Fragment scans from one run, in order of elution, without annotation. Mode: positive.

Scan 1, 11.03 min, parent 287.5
81.2 15
83.1 11
95.2 10
107.2 10
111.2 45
145.2 12
149.3 17
159.3 13
167.3 60
177.3 15
195.3 33
205.3 24
223.4 71
241.4 100

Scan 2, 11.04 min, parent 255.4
81.2 26
83.1 32
93.2 16
95.2 19
107.2 19
111.2 86
149.3 28
159.3 18
167.3 100
177.3 24
195.3 49
205.3 32
223.4 56
241.4 58

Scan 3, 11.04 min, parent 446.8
81.2 3
95.2 2
123.2 2
136.2 100
137.2 4
183.3 2
429.7 3
446.7 2
446.8 58

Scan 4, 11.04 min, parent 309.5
59.1 14
81.2 6
95.2 6
107.2 5
133.2 5
137.2 5
153.2 5
249.4 7
259.4 6
277.4 6
277.5 23
291.5 12
309.5 100
309.5 13

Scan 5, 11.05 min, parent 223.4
67.1 38
81.2 67
83.1 48
93.2 40
95.2 74
107.2 39
111.2 80
114.1 100
131.2 30
142.1 62
149.3 31
173.3 54
191.3 32
223.4 32

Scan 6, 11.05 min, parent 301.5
67.1 12
81.2 31
95.2 32
107.2 16
109.2 12
125.2 12
131.2 13
147.3 10
149.3 16
173.3 100
191.3 91
219.4 11
223.4 51
237.4 11

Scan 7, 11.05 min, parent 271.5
93.2 11
95.2 11
119.2 15
123.2 11
137.2 11
175.3 40
185.3 11
193.4 40
203.3 23
221.4 100
239.4 11
253.4 11
257.4 20
271.4 13

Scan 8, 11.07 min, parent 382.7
115.2 42
117.2 26
149.2 49
173.3 100
173.5 27
199.3 33
287.4 22
301.4 26
305.5 23
315.5 22
333.5 34
351.5 22
365.6 27
365.7 57

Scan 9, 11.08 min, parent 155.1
55.1 8
67.1 8
73.0 9
73.1 8
79.1 5
91.0 10
95.2 5
114.1 19
114.2 100
122.5 5
146.9 6
155.1 7
155.2 7
155.3 37

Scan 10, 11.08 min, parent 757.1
90.9 5
109.2 7
173.5 21
173.5 100
194.5 7
195.3 9
197.9 7
201.3 12
255.4 11
489.6 11
561.8 10
722.0 12
757.1 11
757.2 14

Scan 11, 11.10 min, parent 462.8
81.2 6
83.2 6
95.2 6
109.2 6
134.2 23
136.2 8
173.3 23
245.5 9
263.5 12
312.6 6
327.6 14
430.7 100
431.7 23
462.8 16

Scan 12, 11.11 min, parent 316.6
81.2 16
95.2 15
107.2 9
109.2 25
121.2 27
123.2 14
125.2 24
203.4 100
204.4 9
221.4 16
249.4 13
267.5 15
316.6 11
316.6 10

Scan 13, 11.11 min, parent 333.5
81.2 3
109.2 2
125.2 3
165.2 74
166.2 100
167.2 82
168.2 4
185.3 3
201.3 11
257.4 2
275.4 3
294.5 4
303.5 5
303.5 4

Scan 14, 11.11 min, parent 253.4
57.1 29
81.2 27
93.2 20
95.2 41
107.2 19
109.2 17
133.2 16
135.3 16
175.3 20
189.4 24
221.4 68
225.4 69
239.4 17
253.4 100

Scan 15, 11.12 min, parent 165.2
77.1 2
79.1 3
81.2 2
95.1 7
105.1 2
105.2 2
107.1 14
107.2 2
109.2 2
122.2 26
135.2 2
150.2 18
165.2 100
165.3 8

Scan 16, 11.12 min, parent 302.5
57.1 6
81.2 6
95.2 7
109.2 4
133.2 4
149.3 4
174.3 7
189.4 9
192.3 4
225.4 43
229.3 5
253.4 100
254.4 6
271.4 25

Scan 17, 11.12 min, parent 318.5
67.1 14
81.2 18
95.2 25
111.2 16
149.3 13
153.2 12
173.3 96
175.3 19
191.3 76
193.4 21
219.4 14
223.4 100
237.4 33
269.4 45

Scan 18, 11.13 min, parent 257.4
81.2 8
95.2 12
119.2 9
123.2 10
133.2 6
137.2 8
161.3 7
175.3 19
185.3 12
193.4 16
203.3 12
221.4 100
239.4 35
257.4 12

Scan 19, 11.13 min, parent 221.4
67.1 24
81.2 28
93.2 26
95.2 55
105.2 25
119.2 42
123.2 68
133.2 20
137.2 40
175.3 67
185.3 59
193.4 27
203.3 52
221.4 100

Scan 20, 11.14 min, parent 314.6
58.1 14
81.2 6
95.2 4
107.2 4
118.2 19
121.2 4
149.2 5
173.5 10
195.4 5
237.4 5
255.4 4
265.4 9
283.5 20
314.6 100

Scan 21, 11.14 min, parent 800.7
93.2 7
104.2 7
124.9 7
127.2 11
151.7 9
159.2 10
173.5 100
180.7 9
202.1 10
270.5 10
323.3 9
378.9 11
586.4 11
706.4 12

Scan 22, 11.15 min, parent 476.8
81.2 3
107.2 4
109.2 3
121.2 3
148.2 7
381.6 3
409.6 3
427.6 5
441.7 5
445.7 4
459.7 4
459.7 7
476.7 4
476.8 100

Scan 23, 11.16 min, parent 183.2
57.0 17
60.0 20
81.2 20
95.2 17
101.1 18
109.2 11
114.1 100
119.1 74
123.2 21
142.1 18
142.1 54
155.1 15
173.5 18
173.5 15

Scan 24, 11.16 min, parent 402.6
109.2 29
123.2 27
125.2 30
153.2 18
169.2 17
185.3 73
265.4 31
281.4 100
303.5 33
313.5 24
335.5 50
349.5 19
353.5 22
385.6 30

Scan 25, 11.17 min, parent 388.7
95.2 25
109.2 23
133.2 21
151.2 20
167.3 19
225.4 19
243.4 22
261.4 100
262.4 20
275.5 28
289.5 36
307.5 62
321.5 29
339.6 51

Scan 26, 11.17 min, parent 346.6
81.2 62
95.2 61
109.2 53
121.2 36
133.2 30
135.3 35
215.4 52
233.4 59
251.4 55
261.4 48
265.5 100
279.5 96
311.5 62
315.5 30

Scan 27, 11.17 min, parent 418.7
111.2 29
125.2 21
129.2 24
139.2 25
167.2 22
181.3 100
183.3 17
201.3 53
203.3 34
341.5 15
400.8 21
401.6 29
418.6 17
418.8 23

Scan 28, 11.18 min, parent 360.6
81.2 36
127.2 32
137.2 100
139.2 29
155.2 45
173.3 56
261.4 31
279.5 53
293.5 27
301.5 27
311.5 43
329.5 41
329.5 78
360.7 48

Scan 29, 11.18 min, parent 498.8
73.1 69
87.1 8
89.1 9
109.2 5
133.2 7
145.2 100
146.2 7
270.5 5
283.5 11
417.6 6
431.6 6
449.7 8
498.8 17
498.9 6

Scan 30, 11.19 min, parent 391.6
71.2 14
95.2 16
115.2 14
133.2 18
149.2 100
173.5 19
179.3 15
257.4 21
343.5 16
373.6 13
391.6 33
391.6 20
391.7 14
391.8 16

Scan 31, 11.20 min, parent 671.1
85.1 12
91.1 11
121.2 16
135.3 14
145.2 10
163.2 11
219.4 40
237.5 88
238.5 15
255.5 15
311.6 82
312.6 18
329.6 100
330.6 24

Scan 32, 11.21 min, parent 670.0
81.2 7
85.1 9
91.1 7
121.2 12
127.2 6
135.3 13
145.2 10
149.3 7
163.2 11
219.4 37
237.5 74
255.5 14
311.6 78
329.6 100

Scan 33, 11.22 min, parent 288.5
106.2 9
119.2 14
133.2 9
165.3 8
175.3 30
193.4 26
203.3 15
221.4 100
239.4 23
253.4 36
257.4 31
271.5 23
288.6 58
288.6 49

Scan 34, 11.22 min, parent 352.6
69.1 16
81.2 22
95.2 30
109.2 29
124.1 70
173.5 26
252.5 18
289.5 20
303.5 17
303.5 15
334.6 100
335.6 19
352.6 61
352.7 15

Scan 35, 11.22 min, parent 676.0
95.2 4
107.2 3
109.2 3
119.2 3
146.8 3
146.8 5
165.3 4
173.5 5
482.9 13
501.0 9
513.8 14
641.9 4
676.0 12
676.0 100

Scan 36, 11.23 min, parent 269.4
57.1 13
95.2 10
109.2 23
135.2 14
137.2 11
139.2 13
149.3 15
151.3 17
167.3 15
191.3 12
193.4 10
195.3 100
237.4 9
269.4 17

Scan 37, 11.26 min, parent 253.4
57.1 35
81.2 19
93.2 21
95.2 24
109.2 19
119.2 23
133.2 21
135.3 23
175.3 24
193.3 27
221.4 47
225.4 36
235.4 44
253.4 100

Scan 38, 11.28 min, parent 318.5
95.2 4
107.2 4
113.2 4
149.3 5
167.3 31
191.3 4
201.3 6
209.4 7
219.4 8
237.4 22
241.4 4
255.4 100
256.4 8
269.4 27

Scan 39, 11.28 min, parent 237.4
67.1 17
79.1 29
81.2 28
83.1 32
93.2 20
95.2 37
97.2 46
107.2 30
125.2 57
143.2 18
167.3 54
201.3 32
219.4 36
237.4 100

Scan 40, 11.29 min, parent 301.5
95.2 8
97.2 8
107.2 8
113.2 7
125.2 7
149.3 9
167.3 48
201.3 9
209.4 11
219.4 11
237.4 25
253.4 11
255.4 100
301.6 11

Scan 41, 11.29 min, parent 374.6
94.2 10
137.2 5
209.4 4
229.4 4
237.4 9
247.4 9
265.4 57
266.4 9
275.4 17
293.5 100
294.5 18
307.5 13
325.5 10
374.7 13

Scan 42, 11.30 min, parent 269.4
81.2 10
95.2 16
109.2 12
119.2 18
133.2 13
137.2 11
161.3 11
175.3 41
193.3 54
203.3 25
221.4 100
239.4 10
253.4 30
257.4 17

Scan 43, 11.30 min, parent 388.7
95.2 13
111.2 10
121.2 19
167.3 14
213.3 10
225.4 12
243.4 20
261.4 100
262.4 14
275.5 32
289.5 16
307.5 81
308.5 15
339.6 41

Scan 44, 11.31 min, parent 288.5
95.2 11
119.2 15
133.2 9
161.3 9
175.3 30
193.4 42
203.3 20
221.4 100
239.4 11
253.4 63
257.4 24
271.5 14
288.6 31
288.6 39

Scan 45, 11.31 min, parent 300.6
57.1 8
58.1 16
95.2 5
104.2 20
107.2 5
167.3 24
173.3 5
201.3 5
209.4 7
219.4 7
237.4 26
255.4 40
300.6 100
300.7 8

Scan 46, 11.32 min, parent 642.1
81.2 73
95.2 100
105.2 60
109.2 61
121.2 83
133.2 48
135.3 76
149.3 52
157.2 50
173.5 55
369.7 58
387.7 61
552.0 76
570.0 57

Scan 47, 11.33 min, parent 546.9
109.2 30
121.2 29
133.2 33
165.3 34
173.5 100
419.7 33
451.7 74
452.7 31
497.7 35
497.7 36
511.8 39
529.8 64
546.8 47
546.8 61

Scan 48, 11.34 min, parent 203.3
55.1 5
79.1 6
81.2 29
83.1 20
119.2 7
121.2 10
133.2 4
135.2 5
147.2 12
161.3 18
170.3 6
173.5 5
185.3 5
203.3 100

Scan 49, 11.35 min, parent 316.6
81.2 6
95.2 10
109.2 8
111.2 7
115.2 8
121.2 6
203.4 16
221.4 5
239.4 11
249.4 8
267.5 100
268.5 12
316.6 68
316.6 7

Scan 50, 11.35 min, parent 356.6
81.2 18
95.2 22
109.2 14
123.2 15
140.2 30
158.3 100
176.3 59
247.4 12
289.5 21
289.5 17
307.5 27
307.5 14
338.6 22
356.6 51

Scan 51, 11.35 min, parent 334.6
97.2 19
111.2 45
115.2 100
125.2 28
129.2 24
129.2 12
133.2 19
143.2 36
157.3 21
161.2 26
179.3 14
193.3 21
211.3 16
303.5 31

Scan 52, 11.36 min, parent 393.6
95.2 7
109.2 7
109.2 10
121.2 7
123.2 7
173.5 11
313.4 8
317.5 10
343.5 7
345.5 14
377.6 8
393.6 9
393.6 100
393.7 7

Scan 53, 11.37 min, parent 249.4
59.1 11
69.1 11
81.2 10
95.2 15
107.2 15
133.2 18
147.3 18
163.3 16
173.3 12
189.4 13
203.4 14
213.4 35
231.4 25
249.4 100

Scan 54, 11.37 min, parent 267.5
81.2 24
93.2 13
95.2 34
107.2 22
109.2 19
119.2 17
121.2 14
137.2 21
147.3 15
189.4 18
235.4 14
235.4 32
239.4 17
267.5 100

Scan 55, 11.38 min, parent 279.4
81.2 4
95.2 5
109.2 3
121.2 3
149.2 3
173.5 3
201.2 10
201.3 3
219.3 31
219.4 5
247.4 4
247.4 4
279.4 100
279.5 13

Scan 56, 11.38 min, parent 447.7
81.2 7
137.2 100
159.3 6
173.5 12
355.5 6
413.6 6
415.6 8
415.7 41
429.7 6
431.6 8
431.7 10
447.6 15
447.7 27
447.7 47

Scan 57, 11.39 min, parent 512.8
89.1 71
107.2 53
109.2 38
119.2 35
133.2 43
133.2 42
163.2 35
173.5 100
270.5 83
271.5 50
433.7 42
465.7 40
497.7 44
497.9 37

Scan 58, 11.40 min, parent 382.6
81.2 13
89.1 25
95.2 14
101.2 100
109.2 13
115.2 14
121.2 14
133.2 13
173.5 16
239.4 14
273.4 17
333.5 22
365.7 16
382.5 31

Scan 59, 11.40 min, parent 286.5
67.1 6
69.1 9
81.2 8
83.2 5
95.2 12
109.2 11
121.2 9
135.3 9
152.3 4
191.4 12
208.4 12
209.4 8
226.4 4
254.5 100

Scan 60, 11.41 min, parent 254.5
57.1 27
67.1 24
69.1 41
81.2 32
83.2 27
95.2 43
109.2 33
121.2 26
191.4 23
198.3 100
208.4 49
236.4 39
254.4 46
254.5 100

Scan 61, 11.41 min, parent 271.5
81.2 12
93.2 11
95.2 19
109.2 14
119.2 21
123.2 9
133.2 11
137.2 13
175.3 42
185.3 13
193.4 26
203.3 14
221.4 26
257.4 100

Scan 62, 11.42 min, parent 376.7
67.1 28
81.2 28
93.2 21
95.2 21
97.2 19
109.2 56
125.2 35
155.3 93
173.3 87
187.3 100
203.3 30
277.5 47
309.5 31
359.5 20

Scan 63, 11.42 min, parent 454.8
86.2 10
104.2 100
107.2 5
109.2 6
163.2 10
184.3 21
239.4 6
345.5 5
373.5 5
387.6 5
405.6 8
405.6 5
419.7 6
454.8 54

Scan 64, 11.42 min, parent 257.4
81.2 16
93.2 15
95.2 27
109.2 18
119.2 33
123.2 13
133.2 15
137.2 17
175.3 58
185.3 16
193.3 32
203.3 17
221.4 28
257.4 100

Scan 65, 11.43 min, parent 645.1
87.1 7
89.1 3
95.2 2
117.2 3
133.2 3
145.2 100
146.2 6
173.5 12
203.3 6
261.4 2
628.1 2
645.1 14

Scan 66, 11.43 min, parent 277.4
95.2 9
111.2 10
123.2 36
137.2 10
139.2 46
149.2 18
171.3 36
193.3 17
199.3 40
217.3 100
245.4 48
245.4 10
249.4 17
277.4 17

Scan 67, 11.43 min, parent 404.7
95.2 34
107.2 32
124.2 28
153.2 28
181.3 29
245.4 30
269.4 35
277.5 34
291.4 48
295.4 27
305.5 44
323.5 51
327.5 100
355.6 57

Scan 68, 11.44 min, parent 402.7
81.2 5
93.2 5
95.2 6
109.2 5
133.2 5
275.5 9
283.5 100
284.5 9
289.5 12
307.5 6
335.6 5
353.6 9
371.6 6
402.8 34

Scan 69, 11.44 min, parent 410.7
95.2 14
121.2 16
173.5 18
235.4 13
301.5 18
315.5 18
343.5 26
361.5 21
361.6 100
362.6 18
374.7 14
375.6 28
393.6 19
410.6 16

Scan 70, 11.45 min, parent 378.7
86.2 40
95.2 16
100.2 22
158.3 14
173.5 13
210.4 13
210.4 34
232.3 14
250.3 18
301.5 15
329.5 22
347.5 18
361.6 14
378.7 100

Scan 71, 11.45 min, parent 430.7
109.2 17
167.2 29
233.4 17
289.5 23
303.5 16
331.5 100
332.5 15
349.5 16
363.6 88
381.6 18
395.6 25
413.6 14
430.7 21
430.8 16

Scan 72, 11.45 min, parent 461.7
95.2 22
107.2 24
109.2 31
123.2 23
133.2 23
173.5 44
413.6 32
427.6 27
427.7 22
445.7 25
445.7 29
461.7 81
461.7 100
461.7 48

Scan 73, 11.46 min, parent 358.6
81.2 19
95.2 21
239.4 20
245.4 20
263.5 54
273.5 25
276.4 43
281.5 34
291.5 100
292.5 18
309.5 60
327.5 21
327.5 23
358.7 21

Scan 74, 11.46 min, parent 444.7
95.2 20
109.2 21
121.2 18
133.2 23
173.5 33
317.5 21
345.5 100
346.6 21
363.5 18
377.6 46
395.6 21
409.7 21
427.6 19
444.7 32

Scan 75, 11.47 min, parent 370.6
83.2 39
95.2 32
109.2 34
121.2 28
143.2 78
261.4 31
261.4 30
289.5 79
303.5 27
310.6 50
321.5 100
321.5 45
328.5 27
370.6 59

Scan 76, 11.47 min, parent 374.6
95.1 5
233.4 17
247.4 8
251.4 8
265.4 34
266.4 5
275.4 100
276.4 17
293.5 14
307.5 64
308.5 12
325.5 10
339.6 10
343.6 5

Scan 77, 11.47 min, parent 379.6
72.2 18
173.5 10
232.3 7
250.3 11
285.5 7
287.4 7
329.5 7
331.5 7
345.5 8
347.5 8
363.6 7
379.6 100
379.6 13
379.8 48

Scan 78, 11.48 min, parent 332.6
81.2 22
91.1 35
95.2 23
109.2 14
121.2 21
187.3 82
189.4 13
205.4 100
207.4 12
237.4 82
240.5 26
251.4 15
283.5 16
332.7 100

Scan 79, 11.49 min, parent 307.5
81.2 20
95.2 23
121.2 18
121.2 16
145.2 19
147.2 18
229.4 21
233.4 17
247.4 48
275.4 100
279.5 22
289.5 19
307.5 71
307.5 25

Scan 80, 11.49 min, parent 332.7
81.2 20
91.1 18
95.2 23
109.2 13
121.2 21
187.3 81
188.3 14
189.4 14
205.4 100
206.4 16
237.4 74
238.4 16
283.5 17
332.7 49

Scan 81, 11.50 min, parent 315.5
67.1 15
81.2 36
95.2 40
107.2 13
109.2 24
121.2 29
131.2 13
145.2 13
187.3 100
189.4 14
205.4 93
237.4 44
251.4 15
267.5 17

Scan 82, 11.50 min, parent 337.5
81.2 5
85.1 12
95.1 11
113.2 72
123.2 5
179.3 10
193.3 13
259.4 9
287.4 21
305.5 48
305.5 5
306.5 8
337.5 100
337.6 7

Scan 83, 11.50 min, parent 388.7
95.2 5
109.2 5
261.4 16
279.5 29
280.5 5
289.5 44
290.5 7
293.5 10
307.5 100
308.5 19
321.5 23
339.6 15
347.5 14
353.6 6

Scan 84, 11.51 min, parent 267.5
81.2 30
93.2 19
95.2 41
109.2 27
119.2 21
121.2 23
133.2 24
189.4 31
207.4 25
226.4 19
235.4 64
239.4 22
249.4 25
267.5 100

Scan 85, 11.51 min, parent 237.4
55.1 21
67.1 29
81.2 41
83.1 51
93.2 26
95.2 46
107.2 18
111.2 100
121.2 30
131.2 18
163.3 20
181.3 34
187.3 18
237.4 46

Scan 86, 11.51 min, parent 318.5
81.2 4
95.2 4
111.2 13
121.2 3
163.3 6
173.3 4
181.3 27
191.3 4
209.4 11
219.4 4
237.4 21
255.4 100
256.4 9
269.4 21

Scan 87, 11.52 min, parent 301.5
81.2 12
83.1 8
93.2 8
95.2 14
107.2 8
111.2 35
121.2 10
163.3 14
173.3 9
181.3 55
209.4 24
219.4 10
237.4 77
255.4 100

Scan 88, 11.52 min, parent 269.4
81.2 25
83.1 33
93.2 20
95.2 31
107.2 21
111.2 87
121.2 22
163.3 27
173.3 17
181.3 100
209.4 43
237.4 85
255.4 71
269.4 18

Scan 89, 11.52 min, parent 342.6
149.2 31
191.3 20
201.4 19
229.4 46
247.4 32
257.4 20
275.4 82
276.4 13
279.5 100
280.5 16
293.5 55
311.5 22
325.5 58
326.5 14

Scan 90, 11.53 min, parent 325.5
95.2 16
121.2 16
137.2 21
149.2 48
191.3 26
201.4 24
215.4 16
229.4 49
247.4 35
257.4 22
275.4 71
275.5 16
279.5 100
293.5 37

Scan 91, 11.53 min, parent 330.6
81.2 35
95.2 36
109.2 80
121.2 39
123.2 29
135.3 65
139.2 25
173.3 18
217.4 83
235.4 44
263.5 32
281.5 100
313.5 20
330.6 51

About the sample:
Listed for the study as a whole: Synechococcus, environmental samples
Mass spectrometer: Orbitrap ID-X
Study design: Interlaboratory comparison of LC-MS analysis of marine dissolved organic matter and algal extracts. Samples include algal extracts (A), a mixture (M), and dilutions/mixtures thereof, with blanks and QC mixes measured in triplicate in positive mode.
Sample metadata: extract: PPL solid-phase extraction; method: Orbitrap ID-X, positive mode, MS2
Project: DOM Interlab-LCMS 2021 - lab13
